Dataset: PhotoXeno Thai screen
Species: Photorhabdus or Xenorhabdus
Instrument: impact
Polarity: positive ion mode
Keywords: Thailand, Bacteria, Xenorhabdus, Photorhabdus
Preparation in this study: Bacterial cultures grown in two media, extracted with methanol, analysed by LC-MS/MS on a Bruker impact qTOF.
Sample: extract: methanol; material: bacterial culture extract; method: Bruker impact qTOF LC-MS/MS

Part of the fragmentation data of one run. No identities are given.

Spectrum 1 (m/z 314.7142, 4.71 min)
#m/z	I(rel)
114.090	100
142.086	86
143.089	8
150.129	6
171.149	6
185.165	18
188.176	24
196.133	8
213.160	35
301.260	8

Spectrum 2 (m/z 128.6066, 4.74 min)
#m/z	I(rel)
95.048	30
102.045	56
103.034	25
103.055	100
105.069	36
114.130	31
116.973	23
124.964	20
126.045	13
127.053	64

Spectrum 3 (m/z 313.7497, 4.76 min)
#m/z	I(rel)
114.090	97
142.086	100
143.089	7
185.165	22
188.176	30
196.133	10
213.160	47
220.168	8
301.259	13
313.752	13

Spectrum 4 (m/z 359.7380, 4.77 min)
#m/z	I(rel)
112.086	3
120.080	7
126.102	6
166.087	3
230.165	4
256.214	3
286.206	31
286.707	9
301.236	3
359.740	100

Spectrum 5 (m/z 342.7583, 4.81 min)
#m/z	I(rel)
142.085	4
155.061	7
212.082	15
240.077	100
241.080	14
254.092	4
282.087	15
308.067	4
325.093	46
326.096	10

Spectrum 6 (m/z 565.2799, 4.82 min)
#m/z	I(rel)
120.079	13
155.080	22
211.144	21
214.107	21
245.113	31
302.150	11
379.242	13
449.203	25
562.287	25
565.283	100

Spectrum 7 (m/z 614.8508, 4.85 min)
#m/z	I(rel)
255.170	20
326.208	10
584.346	39
584.848	23
585.349	7
606.341	100
606.842	60
607.344	21
607.844	6
614.854	43

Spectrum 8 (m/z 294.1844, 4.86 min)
#m/z	I(rel)
112.086	30
130.064	33
146.059	23
159.091	46
185.103	27
188.070	93
225.171	30
253.166	100
270.192	33
271.183	24

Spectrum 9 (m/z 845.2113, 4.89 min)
#m/z	I(rel)
97.027	3
126.054	2
136.061	89
137.063	5
348.070	100
349.073	11
410.027	4
540.035	6
845.214	4

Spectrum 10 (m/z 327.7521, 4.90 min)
#m/z	I(rel)
114.090	77
142.086	68
171.149	100
172.152	11
185.165	13
199.144	35
213.169	25
230.197	29
312.229	41
313.231	12

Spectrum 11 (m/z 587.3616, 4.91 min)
#m/z	I(rel)
99.042	14
111.044	10
131.069	6
133.085	45
136.062	11
155.070	14
177.111	13
318.179	5
585.288	100
587.360	21

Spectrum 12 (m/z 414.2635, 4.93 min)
#m/z	I(rel)
112.086	11
159.090	15
188.071	14
288.161	47
309.662	32
321.226	24
321.725	13
322.216	59
334.761	16
414.267	100

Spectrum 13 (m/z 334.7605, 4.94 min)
#m/z	I(rel)
114.090	100
115.094	7
142.086	85
143.089	6
185.165	40
213.160	47
230.197	16
326.245	42
327.248	8
334.763	13

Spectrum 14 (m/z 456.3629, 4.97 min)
#m/z	I(rel)
114.090	77
142.086	87
185.165	18
213.161	37
326.247	29
334.764	86
335.265	37
343.282	100
400.250	17
456.366	91

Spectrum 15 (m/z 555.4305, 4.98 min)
#m/z	I(rel)
114.090	59
126.054	27
131.047	65
136.062	29
142.085	96
173.041	56
183.149	28
213.161	45
334.764	55
555.431	100

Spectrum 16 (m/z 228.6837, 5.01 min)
#m/z	I(rel)
105.032	26
117.070	100
120.079	24
121.027	26
125.074	28
144.080	28
165.051	31
181.096	38
216.138	75
227.155	26

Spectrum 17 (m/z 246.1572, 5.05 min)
#m/z	I(rel)
103.054	24
105.069	23
115.053	30
116.015	21
117.069	100
126.036	21
131.048	29
147.043	16
159.044	46
182.118	30

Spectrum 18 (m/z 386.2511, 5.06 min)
#m/z	I(rel)
131.048	100
132.052	15
134.026	45
136.973	16
157.065	45
230.960	10
252.070	20
317.093	20
318.099	9
386.253	58

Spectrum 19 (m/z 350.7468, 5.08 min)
#m/z	I(rel)
104.051	35
114.090	53
117.069	95
118.068	87
142.086	47
217.137	33
294.137	40
337.151	100
337.652	28
343.282	53

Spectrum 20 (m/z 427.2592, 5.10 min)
#m/z	I(rel)
134.027	21
215.108	57
232.133	91
233.116	34
250.144	100
268.156	49
379.247	42
379.748	24
404.252	36
413.260	37

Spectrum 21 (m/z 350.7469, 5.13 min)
#m/z	I(rel)
114.090	33
117.069	22
118.068	100
142.085	34
173.042	13
217.137	32
336.650	81
337.151	33
343.281	50
350.750	16

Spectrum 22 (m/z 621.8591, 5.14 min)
#m/z	I(rel)
255.171	22
318.181	17
326.206	13
591.354	32
591.856	24
592.358	10
613.349	100
613.850	52
614.352	24
621.862	38

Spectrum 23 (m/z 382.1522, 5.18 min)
#m/z	I(rel)
134.026	100
165.998	10
173.042	15
188.070	8
286.205	12
341.771	19
342.273	8
357.298	9
379.245	25
379.747	18

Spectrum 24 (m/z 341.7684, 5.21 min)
#m/z	I(rel)
100.111	100
114.090	46
128.106	23
142.086	39
156.101	17
185.165	19
213.161	19
330.668	22
340.260	20
341.771	14

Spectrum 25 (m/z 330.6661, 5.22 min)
#m/z	I(rel)
100.110	56
114.090	84
130.065	28
133.085	26
142.086	100
144.076	31
159.092	51
185.164	32
188.071	29
213.161	33

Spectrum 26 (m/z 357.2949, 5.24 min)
#m/z	I(rel)
99.043	26
100.111	100
111.044	19
114.090	64
118.067	30
128.061	20
128.106	39
133.085	26
134.026	59
142.086	32

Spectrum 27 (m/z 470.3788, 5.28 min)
#m/z	I(rel)
114.090	43
136.060	56
157.063	100
159.093	58
183.148	42
263.141	33
360.193	63
379.248	40
451.255	32
470.377	38

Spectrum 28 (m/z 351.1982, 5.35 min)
#m/z	I(rel)
100.111	87
114.090	35
117.069	31
126.102	18
128.107	19
142.086	24
172.108	20
343.281	29
347.208	100
348.210	53

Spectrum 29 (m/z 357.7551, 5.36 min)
#m/z	I(rel)
100.111	71
114.090	33
118.067	100
128.107	18
133.085	12
142.086	37
217.137	23
337.152	12
343.281	49
357.757	18

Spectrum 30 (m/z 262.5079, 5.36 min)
#m/z	I(rel)
126.102	11
130.065	18
131.048	100
159.092	28
188.151	11
216.102	14
221.160	13
237.831	57
238.165	28
245.129	21

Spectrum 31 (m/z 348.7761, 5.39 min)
#m/z	I(rel)
100.111	100
114.090	26
128.106	31
142.086	24
156.101	22
199.180	14
227.175	16
340.261	13
343.281	26
348.779	14

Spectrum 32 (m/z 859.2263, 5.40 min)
#m/z	I(rel)
136.061	74
137.063	4
348.070	100
349.073	11
410.026	4
540.034	7
859.228	5

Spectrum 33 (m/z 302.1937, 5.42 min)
#m/z	I(rel)
129.069	9
157.064	18
173.060	100
174.065	14
189.054	8
199.074	9
201.054	43
213.092	10
269.081	32
287.091	22

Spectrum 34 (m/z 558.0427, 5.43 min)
#m/z	I(rel)
130.049	23
131.044	28
136.061	24
173.042	71
177.033	100
179.047	15
233.063	24
288.066	15
306.075	29
411.106	20

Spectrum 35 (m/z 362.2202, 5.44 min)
#m/z	I(rel)
100.111	74
102.066	51
114.090	16
124.080	43
128.107	17
133.085	100
142.086	15
155.099	20
156.102	17
177.112	24

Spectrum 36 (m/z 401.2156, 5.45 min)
#m/z	I(rel)
99.043	68
102.066	23
111.043	49
117.068	48
122.064	44
131.048	41
133.085	100
144.077	31
157.065	95
278.084	21

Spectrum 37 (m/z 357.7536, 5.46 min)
#m/z	I(rel)
102.066	42
118.067	91
124.080	36
133.086	93
217.136	38
239.028	50
320.684	80
341.186	35
342.055	36
342.680	100

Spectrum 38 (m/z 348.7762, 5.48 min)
#m/z	I(rel)
100.111	100
114.090	24
128.106	21
142.086	21
156.102	15
185.164	12
213.160	12
340.260	11
343.282	14
348.779	11

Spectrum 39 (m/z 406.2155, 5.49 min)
#m/z	I(rel)
122.064	2
133.085	10
144.076	4
166.089	4
177.112	4
392.235	3
403.209	4
403.712	2
404.202	3
406.217	100

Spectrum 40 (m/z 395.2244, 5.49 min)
#m/z	I(rel)
133.085	100
144.077	75
166.090	43
177.112	42
188.103	25
221.139	15
299.213	25
392.253	94
392.755	52
393.245	21

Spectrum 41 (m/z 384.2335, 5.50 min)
#m/z	I(rel)
102.066	34
124.079	24
133.085	66
134.026	100
146.093	8
147.080	5
155.098	18
165.999	6
173.042	10
177.112	17

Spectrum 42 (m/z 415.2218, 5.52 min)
#m/z	I(rel)
130.049	28
133.085	22
134.027	28
148.060	45
149.022	70
157.065	22
159.091	24
276.034	28
317.096	100
407.242	56

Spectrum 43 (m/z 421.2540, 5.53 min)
#m/z	I(rel)
99.043	19
111.043	22
122.064	26
133.085	68
144.078	30
148.061	20
149.022	36
177.113	26
419.225	100
421.254	37

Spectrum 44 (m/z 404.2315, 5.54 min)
#m/z	I(rel)
132.065	45
188.070	10
307.211	13
307.710	18
379.245	15
392.235	17
400.251	29
400.750	100
401.251	34
401.751	16

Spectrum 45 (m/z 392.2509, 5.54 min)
#m/z	I(rel)
133.086	27
144.076	22
159.091	26
166.090	19
188.070	26
244.162	14
299.213	19
300.203	100
300.704	41
392.254	62

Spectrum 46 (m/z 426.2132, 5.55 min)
#m/z	I(rel)
96.043	18
126.054	36
133.085	52
136.061	100
144.065	55
177.111	15
336.214	48
336.714	20
348.070	76
379.245	40

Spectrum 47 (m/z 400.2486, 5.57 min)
#m/z	I(rel)
109.075	3
132.065	6
159.092	5
188.071	5
205.097	3
213.134	3
251.169	3
307.211	26
307.713	8
400.251	100

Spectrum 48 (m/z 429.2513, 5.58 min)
#m/z	I(rel)
126.054	5
133.085	4
136.061	11
144.066	7
336.214	15
336.715	5
348.071	9
379.246	14
379.748	5
429.253	100

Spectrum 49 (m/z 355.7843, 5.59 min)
#m/z	I(rel)
100.111	100
114.091	8
128.106	27
142.086	7
156.102	19
199.180	12
227.176	9
230.197	6
354.274	8
355.787	8

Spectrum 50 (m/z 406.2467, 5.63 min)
#m/z	I(rel)
102.067	45
124.080	56
133.085	100
155.098	22
177.113	23
188.069	23
292.205	24
314.200	31
385.246	51
385.745	30

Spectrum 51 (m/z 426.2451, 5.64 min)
#m/z	I(rel)
133.085	11
215.106	19
232.133	28
233.117	10
250.144	66
251.147	10
274.071	10
390.155	10
407.182	33
424.208	100

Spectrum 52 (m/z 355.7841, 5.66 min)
#m/z	I(rel)
100.111	100
114.091	11
128.106	30
142.086	11
156.102	22
199.180	9
227.177	12
340.260	11
354.277	9
355.786	11

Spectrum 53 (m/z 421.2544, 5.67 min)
#m/z	I(rel)
159.044	6
215.106	25
232.133	54
233.117	12
250.143	100
251.147	8
274.071	6
390.155	13
407.181	36
408.166	17

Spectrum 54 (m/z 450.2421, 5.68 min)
#m/z	I(rel)
133.084	11
157.065	6
177.112	7
188.101	8
232.133	6
447.174	31
447.240	10
448.175	9
448.230	8
450.245	100

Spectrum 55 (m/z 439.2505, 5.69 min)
#m/z	I(rel)
133.085	100
144.076	65
166.071	28
166.090	68
177.113	40
188.104	39
232.131	25
379.243	31
391.245	32
415.247	36

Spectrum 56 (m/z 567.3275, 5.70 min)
#m/z	I(rel)
95.047	12
111.043	11
133.085	100
155.068	10
177.111	33
221.138	14
239.147	14
243.121	13
287.151	13
371.225	12

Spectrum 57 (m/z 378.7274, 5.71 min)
#m/z	I(rel)
115.086	4
159.091	8
188.070	11
195.149	3
220.143	7
229.148	27
233.162	4
285.690	35
286.192	12
378.730	100

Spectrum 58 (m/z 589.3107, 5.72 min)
#m/z	I(rel)
95.048	9
133.085	100
177.112	35
195.123	13
239.148	14
283.176	12
375.203	8
569.234	10
585.365	10
587.239	12

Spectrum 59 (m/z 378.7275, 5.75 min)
#m/z	I(rel)
159.092	6
188.071	9
220.142	7
229.148	22
274.038	26
276.035	8
285.690	35
286.191	10
359.054	10
378.729	100

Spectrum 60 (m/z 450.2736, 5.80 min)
#m/z	I(rel)
102.066	35
133.085	100
134.027	28
136.062	80
144.065	30
250.145	18
274.037	45
359.055	33
429.161	19
447.171	66
